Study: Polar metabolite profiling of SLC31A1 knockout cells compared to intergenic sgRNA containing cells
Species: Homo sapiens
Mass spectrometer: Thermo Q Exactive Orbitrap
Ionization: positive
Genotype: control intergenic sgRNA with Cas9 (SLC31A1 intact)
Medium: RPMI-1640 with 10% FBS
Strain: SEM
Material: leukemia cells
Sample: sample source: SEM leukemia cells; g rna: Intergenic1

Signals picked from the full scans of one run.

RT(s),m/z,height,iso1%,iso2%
1013,378.900,1.2e5,-,-
1020,213.094,1.1e5,-,-
1021,72.081,9.0e5,-,-
1025,375.937,1.9e5,-,-
1027,164.103,3.4e5,-,-
1027,197.017,1.8e5,-,-
1029,452.880,1.7e5,-,-
1031,89.107,6.4e5,5,-
1032,209.069,1.3e5,-,-
1033,256.983,1.2e5,-,-
1035,163.071,1.5e5,-,-
1037,193.095,3.9e5,12,-
1037,198.001,1.3e5,-,-
1044,297.960,1.9e5,-,-
1046,75.055,2.4e5,-,-
1052,374.903,3.4e5,-,-
1054,250.051,7.4e5,-,-
1054,105.066,1.3e5,-,-
1054,213.094,1.0e5,-,-
1056,172.133,1.1e6,-,-
1057,438.841,1.2e5,-,-
1061,143.040,5.4e5,-,-
1062,335.157,1.0e5,-,-
1063,165.087,1.1e6,-,-
1065,186.944,2.7e5,15,14
1065,296.926,2.1e5,-,-
1066,226.936,2.0e5,-,-
1066,119.040,1.5e5,-,-
1066,250.891,1.3e5,-,-
1066,362.897,1.0e5,-,-
1067,292.908,1.9e5,-,-
1067,290.884,1.2e5,-,-
1067,218.949,1.1e5,-,-
1068,358.879,1.2e5,-,-
1068,464.843,1.1e5,-,-
1075,405.199,2.0e5,-,-
1075,250.177,1.4e5,-,-
1077,194.115,6.0e5,10,-
1078,316.188,3.6e5,-,-
1079,140.971,4.9e5,-,-
1079,128.937,2.1e5,-,-
1079,256.059,1.6e5,-,-
1080,128.946,5.4e5,-,-
1080,166.975,4.4e5,-,-
1080,84.963,1.6e5,-,-
1081,128.992,9.5e5,-,-
1081,352.899,1.1e5,-,-
1081,120.972,1.1e5,-,-
1082,487.867,2.3e5,-,-
1082,292.908,2.0e5,-,-
1082,656.831,1.2e5,-,-
1083,694.846,5.1e5,-,-
1083,128.964,3.1e5,-,-
1083,667.791,2.1e5,-,-
1083,316.920,2.0e5,-,-
1083,484.843,1.8e5,-,-
1083,526.831,1.6e5,-,-
1083,699.794,1.6e5,-,-
1083,248.931,1.5e5,-,-
1083,234.823,1.5e5,-,-
1083,897.755,1.4e5,-,-
1083,824.763,1.2e5,-,-
1085,236.922,8.4e5,-,-
1085,169.980,6.9e5,-,-
1085,844.773,5.2e5,-,-
1085,727.819,4.2e5,-,-
1085,778.827,3.3e5,-,-
1085,252.025,3.1e5,-,-
1085,213.146,2.8e5,-,-
1085,128.942,2.6e5,-,-
1085,601.846,2.6e5,-,-
1085,833.783,2.6e5,-,-
1085,656.801,1.8e5,-,-
1085,477.845,1.6e5,-,-
1085,559.855,1.6e5,-,-
1085,910.720,1.5e5,-,-
1085,862.809,1.4e5,-,-
1085,758.817,1.4e5,-,-
1085,274.791,1.4e5,-,-
1085,413.265,1.3e5,-,-
1085,697.318,1.2e5,-,-
1085,732.252,1.0e5,-,-
1086,782.773,6.5e5,-,-
1086,398.884,6.2e5,-,-
1086,499.828,4.1e5,-,-
1086,711.755,4.1e5,-,-
1086,769.809,3.7e5,-,-
1086,780.800,3.1e5,-,-
1086,539.847,3.1e5,-,-
1086,866.757,2.9e5,-,-
1086,561.828,2.8e5,-,-
1086,954.682,2.6e5,-,-
1086,959.755,2.2e5,-,-
1086,674.835,2.1e5,-,-
1086,209.972,2.0e5,-,-
1086,104.008,2.0e5,-,-
1086,466.856,1.3e5,-,-
1086,659.275,1.2e5,-,-
1087,738.810,1.1e6,15,-
1087,526.883,1.1e6,-,-
